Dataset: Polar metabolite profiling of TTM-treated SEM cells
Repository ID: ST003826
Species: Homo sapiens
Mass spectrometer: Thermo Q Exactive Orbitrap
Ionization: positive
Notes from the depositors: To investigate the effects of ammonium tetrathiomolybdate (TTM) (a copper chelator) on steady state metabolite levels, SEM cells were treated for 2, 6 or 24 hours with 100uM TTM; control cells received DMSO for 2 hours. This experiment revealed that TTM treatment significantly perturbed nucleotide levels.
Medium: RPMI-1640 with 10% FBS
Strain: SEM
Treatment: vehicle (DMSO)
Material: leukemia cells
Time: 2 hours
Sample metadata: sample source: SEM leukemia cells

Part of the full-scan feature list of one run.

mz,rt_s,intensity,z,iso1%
268.903,1140,3.3e5,-,-
312.893,1140,3.1e5,-,-
186.919,1140,2.7e5,-,-
436.842,1140,2.0e5,-,-
228.910,1140,1.8e5,-,-
648.823,1140,1.7e5,-,-
542.859,1140,1.6e5,-,-
237.197,1140,1.6e5,-,-
730.744,1140,1.4e5,-,-
646.760,1140,1.3e5,-,-
136.113,1140,1.2e5,-,-
199.181,1140,1.0e5,-,-
792.743,1140,8.4e4,-,-
86.060,1140,8.4e4,-,-
480.858,1142,2.4e5,-,-
708.761,1142,1.8e5,-,-
690.724,1142,1.3e5,-,-
624.752,1142,1.3e5,-,-
770.759,1142,1.2e5,-,-
752.726,1142,1.1e5,-,-
814.725,1142,9.4e4,-,-
520.787,1142,8.5e4,-,-
854.742,1142,8.5e4,-,-
540.797,1143,2.2e5,-,-
668.744,1143,1.5e5,-,-
602.797,1143,1.3e5,-,-
518.814,1144,1.8e5,-,-
117.139,1144,1.7e5,-,-
562.778,1144,1.6e5,-,-
214.228,1144,1.3e5,-,-
252.049,1144,1.2e5,-,-
664.796,1144,1.2e5,-,-
252.897,1144,1.0e5,-,-
198.924,1144,8.8e4,-,-
350.849,1145,5.8e5,-,-
518.789,1145,3.5e5,-,-
434.832,1145,3.3e5,-,-
456.814,1145,3.0e5,-,-
496.832,1145,1.9e5,-,-
624.778,1145,1.7e5,-,-
686.779,1145,1.6e5,-,-
662.735,1145,1.4e5,-,-
313.144,1145,1.3e5,-,-
680.769,1145,1.1e5,-,-
574.807,1145,1.1e5,-,-
768.699,1145,1.0e5,-,-
746.719,1145,9.9e4,-,-
480.794,1145,9.8e4,-,-
452.816,1145,9.2e4,-,-
748.778,1145,8.9e4,-,-
478.796,1146,6.9e5,-,-
494.770,1146,4.9e5,-,-
600.735,1146,3.0e5,-,-
558.833,1146,1.6e5,-,-
328.867,1146,1.5e5,-,-
618.770,1146,1.5e5,-,-
578.753,1146,1.4e5,-,-
556.770,1146,1.4e5,-,-
724.735,1146,1.3e5,-,-
684.717,1146,1.2e5,-,-
580.815,1146,1.2e5,-,-
346.851,1146,1.1e5,-,-
160.909,1146,1.1e5,-,-
706.699,1146,1.0e5,-,-
640.726,1146,1.0e5,-,-
195.088,1146,9.7e4,-,-
596.789,1146,9.6e4,-,-
722.672,1146,9.2e4,-,-
138.920,1146,8.6e4,-,-
428.798,1147,6.8e5,-,-
324.831,1147,2.7e5,-,-
144.933,1147,2.1e5,-,-
240.887,1147,1.9e5,-,-
382.797,1147,1.2e5,-,-
802.709,1147,1.1e5,-,-
218.867,1147,1.0e5,-,-
352.847,1147,9.6e4,-,-
786.735,1147,8.2e4,-,-
388.805,1149,7.7e5,-,-
284.838,1149,2.9e5,-,-
202.893,1149,2.8e5,-,-
510.744,1149,2.7e5,-,-
450.806,1149,2.3e5,-,-
243.981,1149,2.1e5,-,-
284.877,1149,1.2e5,-,-
428.822,1149,9.7e4,-,-
344.841,1149,8.5e4,-,-
216.868,1150,3.9e5,-,-
298.814,1150,2.7e5,-,-
80.954,1150,2.6e5,-,-
444.772,1150,2.2e5,-,-
572.744,1150,8.9e4,-,-
164.898,1150,8.6e4,-,-
178.874,1151,5.2e5,-,-
366.823,1151,2.6e5,-,-
534.762,1151,2.5e5,-,-
404.779,1151,2.3e5,-,-
472.788,1151,2.0e5,-,-
702.753,1151,1.9e5,-,-
390.803,1151,1.8e5,-,-
